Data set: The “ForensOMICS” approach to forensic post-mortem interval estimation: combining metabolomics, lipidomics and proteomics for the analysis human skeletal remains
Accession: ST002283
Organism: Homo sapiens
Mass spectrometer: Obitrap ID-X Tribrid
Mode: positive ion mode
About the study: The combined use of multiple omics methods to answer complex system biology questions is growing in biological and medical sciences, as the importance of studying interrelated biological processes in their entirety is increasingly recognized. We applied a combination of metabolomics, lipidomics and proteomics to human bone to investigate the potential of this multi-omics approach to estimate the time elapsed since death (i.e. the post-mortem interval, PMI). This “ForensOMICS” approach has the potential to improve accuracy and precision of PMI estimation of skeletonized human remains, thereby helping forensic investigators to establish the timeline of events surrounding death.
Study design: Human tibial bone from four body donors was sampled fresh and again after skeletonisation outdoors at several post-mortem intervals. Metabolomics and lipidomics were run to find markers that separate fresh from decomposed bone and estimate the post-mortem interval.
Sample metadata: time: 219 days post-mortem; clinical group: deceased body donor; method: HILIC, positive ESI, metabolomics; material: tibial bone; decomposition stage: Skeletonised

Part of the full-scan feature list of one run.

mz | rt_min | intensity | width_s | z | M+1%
298.2371 | 2.73 | 4.5e4 | 2 | - | -
280.1900 | 2.73 | 4.0e4 | 4 | - | -
153.1381 | 2.74 | 2.0e5 | 9 | - | -
223.1798 | 2.74 | 1.6e5 | 5 | - | -
198.1271 | 2.74 | 1.4e5 | 4 | - | -
298.1389 | 2.74 | 1.3e5 | 8 | - | -
297.2275 | 2.74 | 1.2e5 | 3 | - | -
195.1122 | 2.74 | 1.1e5 | 3 | - | -
203.1020 | 2.74 | 9.2e4 | 3 | - | -
110.0597 | 2.74 | 8.3e4 | 4 | - | -
144.0651 | 2.74 | 8.2e4 | 2 | - | -
352.1474 | 2.74 | 7.9e4 | 4 | - | -
539.7170 | 2.74 | 7.4e4 | 11 | - | -
197.1643 | 2.74 | 7.2e4 | 3 | - | -
369.2744 | 2.74 | 7.0e4 | 2 | - | -
217.1441 | 2.74 | 6.4e4 | 3 | - | -
537.5340 | 2.74 | 6.1e4 | 9 | - | -
466.2924 | 2.74 | 6.0e4 | 3 | - | -
181.0966 | 2.74 | 5.2e4 | 6 | - | -
624.9556 | 2.74 | 4.1e4 | 10 | - | -
328.2660 | 2.74 | 3.9e4 | 5 | - | -
123.0549 | 2.75 | 2.5e5 | 4 | - | -
318.9495 | 2.75 | 8.7e4 | 4 | - | -
228.1377 | 2.75 | 8.5e4 | 3 | - | -
665.7947 | 2.75 | 5.3e4 | 9 | - | -
331.0013 | 2.75 | 4.6e4 | 6 | - | -
330.1651 | 2.75 | 1.7e5 | 4 | - | -
215.0478 | 2.75 | 1.3e5 | 4 | - | -
556.8562 | 2.75 | 6.9e4 | 4 | - | -
793.0621 | 2.75 | 6.0e4 | 13 | - | -
313.0882 | 2.75 | 5.6e4 | 3 | - | -
203.0806 | 2.75 | 3.8e4 | 9 | - | -
272.2576 | 2.76 | 3.2e5 | 3 | - | -
556.3550 | 2.76 | 3.1e5 | 5 | - | -
170.9693 | 2.76 | 1.6e5 | 5 | - | -
267.2059 | 2.76 | 1.4e5 | 8 | - | -
270.1441 | 2.76 | 1.2e5 | 4 | - | -
255.1332 | 2.76 | 1.2e5 | 4 | - | -
375.2238 | 2.76 | 1.1e5 | 2 | - | -
817.6412 | 2.76 | 1.1e5 | 9 | - | -
858.5999 | 2.76 | 9.5e4 | 30 | - | -
257.1487 | 2.76 | 9.3e4 | 7 | - | -
184.1115 | 2.76 | 7.9e4 | 5 | - | -
216.1951 | 2.76 | 7.4e4 | 3 | - | -
246.2420 | 2.76 | 6.7e4 | 2 | - | -
663.4519 | 2.76 | 6.5e4 | 7 | - | -
183.0759 | 2.76 | 5.5e4 | 5 | - | -
209.1279 | 2.76 | 5.3e4 | 6 | - | -
243.1115 | 2.76 | 5.3e4 | 2 | - | -
550.9193 | 2.76 | 5.1e4 | 8 | - | -
222.1118 | 2.76 | 5.1e4 | 4 | - | -
209.0914 | 2.76 | 5.1e4 | 4 | - | -
272.1234 | 2.76 | 4.9e4 | 9 | - | -
225.1591 | 2.76 | 4.5e4 | 3 | - | -
279.1583 | 2.76 | 4.4e4 | 11 | - | -
842.5237 | 2.76 | 4.1e4 | 3 | - | -
175.0960 | 2.76 | 4.0e4 | 6 | - | -
252.1587 | 2.77 | 1.7e5 | 4 | - | -
274.1179 | 2.77 | 1.5e5 | 3 | - | -
625.7271 | 2.77 | 1.2e5 | 4 | - | -
166.1222 | 2.77 | 4.6e4 | 4 | - | -
418.3675 | 2.78 | 2.7e5 | 4 | 1 | 38
431.3109 | 2.78 | 1.0e5 | 4 | - | -
355.2584 | 2.78 | 7.6e4 | 3 | - | -
254.1128 | 2.78 | 5.7e4 | 4 | - | -
471.7948 | 2.79 | 1.9e5 | 3 | - | -
178.1333 | 2.79 | 1.6e5 | 4 | - | -
227.1383 | 2.79 | 1.5e5 | 8 | - | -
607.4281 | 2.79 | 1.2e5 | 9 | 3 | 60
453.7844 | 2.79 | 1.1e5 | 5 | - | -
187.1223 | 2.79 | 7.8e4 | 3 | - | -
924.1368 | 2.79 | 6.8e4 | 8 | - | -
444.2806 | 2.79 | 6.8e4 | 5 | - | -
250.1794 | 2.79 | 6.5e4 | 5 | - | -
346.2763 | 2.79 | 5.4e4 | 11 | - | -
199.1071 | 2.79 | 5.2e4 | 7 | - | -
138.0658 | 2.79 | 4.3e4 | 11 | - | -
427.3887 | 2.80 | 2.2e5 | 3 | 1 | 31
267.1307 | 2.80 | 2.2e5 | 5 | - | -
303.2018 | 2.80 | 2.0e5 | 6 | - | -
290.2066 | 2.80 | 1.8e5 | 3 | - | -
195.1486 | 2.80 | 1.7e5 | 3 | - | -
285.2276 | 2.80 | 1.6e5 | 3 | - | -
602.4411 | 2.80 | 1.4e5 | 17 | - | -
167.1061 | 2.80 | 1.2e5 | 6 | - | -
216.0835 | 2.80 | 1.1e5 | 3 | - | -
993.7461 | 2.80 | 1.1e5 | 19 | - | -
568.4766 | 2.80 | 9.4e4 | 4 | - | -
223.1070 | 2.80 | 9.2e4 | 4 | - | -
645.8824 | 2.80 | 9.2e4 | 2 | - | -
612.5027 | 2.80 | 9.1e4 | 10 | - | -
880.6129 | 2.80 | 8.8e4 | 9 | - | -
184.1690 | 2.80 | 8.5e4 | 3 | - | -
667.8948 | 2.80 | 8.4e4 | 5 | - | -
865.5946 | 2.80 | 8.0e4 | 5 | - | -
512.4141 | 2.80 | 8.0e4 | 8 | - | -
711.4488 | 2.80 | 7.4e4 | 5 | - | -
506.3914 | 2.80 | 7.4e4 | 4 | - | -
251.1844 | 2.80 | 7.0e4 | 19 | - | -
641.0711 | 2.80 | 6.5e4 | 7 | - | -
612.7596 | 2.80 | 6.1e4 | 5 | - | -
877.6618 | 2.80 | 6.1e4 | 10 | - | -
627.1000 | 2.80 | 5.9e4 | 9 | - | -
153.0654 | 2.80 | 5.8e4 | 6 | - | -
892.5395 | 2.80 | 5.7e4 | 9 | - | -
833.6368 | 2.80 | 5.5e4 | 10 | - | -
666.1291 | 2.80 | 5.3e4 | 6 | - | -
149.0956 | 2.80 | 5.2e4 | 5 | - | -
694.4203 | 2.80 | 4.7e4 | 4 | - | -
697.4385 | 2.80 | 4.5e4 | 6 | - | -
161.0704 | 2.80 | 4.3e4 | 3 | - | -
848.5139 | 2.80 | 4.3e4 | 7 | - | -
583.7425 | 2.80 | 3.8e4 | 3 | - | -
206.1380 | 2.81 | 2.9e5 | 5 | - | -
255.0942 | 2.81 | 2.3e5 | 3 | 1 | 16
458.6231 | 2.81 | 1.2e5 | 5 | 3 | 99
211.1070 | 2.81 | 8.6e4 | 10 | - | -
822.5712 | 2.81 | 7.4e4 | 9 | - | -
197.0914 | 2.81 | 7.0e4 | 13 | - | -
713.0080 | 2.81 | 6.7e4 | 4 | - | -
514.3896 | 2.81 | 6.7e4 | 7 | - | -
598.0837 | 2.81 | 6.5e4 | 10 | - | -
238.1159 | 2.81 | 6.2e4 | 10 | - | -
169.0967 | 2.81 | 4.2e4 | 5 | - | -
116.0702 | 2.81 | 3.8e4 | 9 | - | -
164.0926 | 2.82 | 1.9e5 | 4 | - | -
188.0812 | 2.82 | 1.5e5 | 3 | - | -
171.0871 | 2.82 | 6.6e4 | 2 | - | -
921.6884 | 2.82 | 6.5e4 | 11 | - | -
815.0756 | 2.82 | 5.6e4 | 6 | - | -
449.6234 | 2.83 | 1.6e5 | 6 | 3 | 92
487.9737 | 2.83 | 1.5e5 | 6 | 3 | 100
473.2983 | 2.83 | 1.3e5 | 6 | 3 | 84
524.3729 | 2.83 | 1.2e5 | 2 | - | -
552.4820 | 2.83 | 1.1e5 | 24 | - | -
349.1827 | 2.83 | 1.1e5 | 17 | - | -
866.0953 | 2.83 | 1.1e5 | 8 | - | -
536.4019 | 2.83 | 1.0e5 | 27 | - | -
843.5809 | 2.83 | 1.0e5 | 10 | - | -
700.5551 | 2.83 | 9.0e4 | 10 | - | -
341.2428 | 2.83 | 8.8e4 | 4 | - | -
177.0652 | 2.83 | 8.3e4 | 3 | - | -
729.9569 | 2.83 | 7.7e4 | 4 | - | -
773.6157 | 2.83 | 7.4e4 | 30 | - | -
689.9074 | 2.83 | 7.2e4 | 5 | - | -
887.6074 | 2.83 | 6.3e4 | 5 | 2 | 87
646.9682 | 2.83 | 6.0e4 | 12 | - | -
708.5092 | 2.83 | 5.5e4 | 5 | - | -
125.0705 | 2.84 | 3.0e5 | 4 | - | -
135.0548 | 2.84 | 1.2e5 | 4 | - | -
583.4084 | 2.84 | 7.5e4 | 7 | - | -
441.2335 | 2.84 | 5.0e4 | 3 | - | -
137.0705 | 2.84 | 4.1e4 | 8 | - | -
256.1436 | 2.85 | 1.3e5 | 4 | - | -
609.3859 | 2.85 | 7.9e4 | 14 | - | -
722.5075 | 2.85 | 7.3e4 | 7 | - | -
507.2437 | 2.85 | 5.9e4 | 2 | - | -
752.4716 | 2.85 | 5.6e4 | 3 | - | -
524.0025 | 2.86 | 3.1e5 | 6 | - | -
212.1749 | 2.86 | 7.7e4 | 7 | - | -
250.1156 | 2.86 | 5.4e4 | 6 | - | -
138.0544 | 2.87 | 1.1e5 | 4 | - | -
729.5905 | 2.87 | 6.2e4 | 18 | - | -
228.1335 | 2.88 | 1.1e5 | 6 | - | -
524.3367 | 2.88 | 1.1e5 | 6 | - | -
509.6613 | 2.88 | 1.0e5 | 4 | - | -
216.0872 | 2.88 | 1.0e5 | 4 | - | -
502.6489 | 2.88 | 9.9e4 | 8 | 3 | 131
175.0959 | 2.88 | 5.7e4 | 4 | - | -
127.0579 | 2.88 | 4.6e4 | 54 | - | -
494.8103 | 2.89 | 3.0e5 | 3 | - | -
147.0910 | 2.89 | 2.7e5 | 3 | - | -
253.1902 | 2.89 | 1.9e5 | 9 | - | -
558.4153 | 2.89 | 1.7e5 | 6 | - | -
325.2586 | 2.89 | 1.3e5 | 2 | - | -
298.1852 | 2.89 | 1.2e5 | 11 | - | -
222.1228 | 2.89 | 1.2e5 | 3 | - | -
517.3238 | 2.89 | 1.1e5 | 3 | - | -
129.1017 | 2.89 | 8.3e4 | 3 | - | -
243.1484 | 2.89 | 7.7e4 | 3 | - | -
167.0809 | 2.89 | 7.6e4 | 4 | - | -
184.9849 | 2.89 | 7.3e4 | 18 | - | -
245.0988 | 2.89 | 7.1e4 | 5 | - | -
219.1483 | 2.89 | 7.1e4 | 4 | - | -
174.1118 | 2.89 | 6.4e4 | 2 | - | -
309.2260 | 2.89 | 6.3e4 | 39 | - | -
469.7979 | 2.89 | 5.4e4 | 5 | - | -
757.0337 | 2.89 | 5.2e4 | 10 | - | -
467.8022 | 2.89 | 5.1e4 | 15 | - | -
123.0548 | 2.89 | 3.7e4 | 6 | - | -
532.0005 | 2.90 | 1.1e5 | 4 | - | -
243.1329 | 2.90 | 1.1e5 | 5 | - | -
298.1540 | 2.90 | 1.0e5 | 2 | - | -
265.1149 | 2.90 | 8.1e4 | 3 | - | -
614.4820 | 2.90 | 5.5e4 | 14 | - | -
209.0912 | 2.91 | 1.1e5 | 4 | - | -
209.1641 | 2.91 | 1.0e5 | 6 | - | -
638.9709 | 2.91 | 9.3e4 | 15 | - | -
152.0700 | 2.91 | 8.6e4 | 6 | - | -
130.1627 | 2.91 | 7.3e4 | 4 | - | -
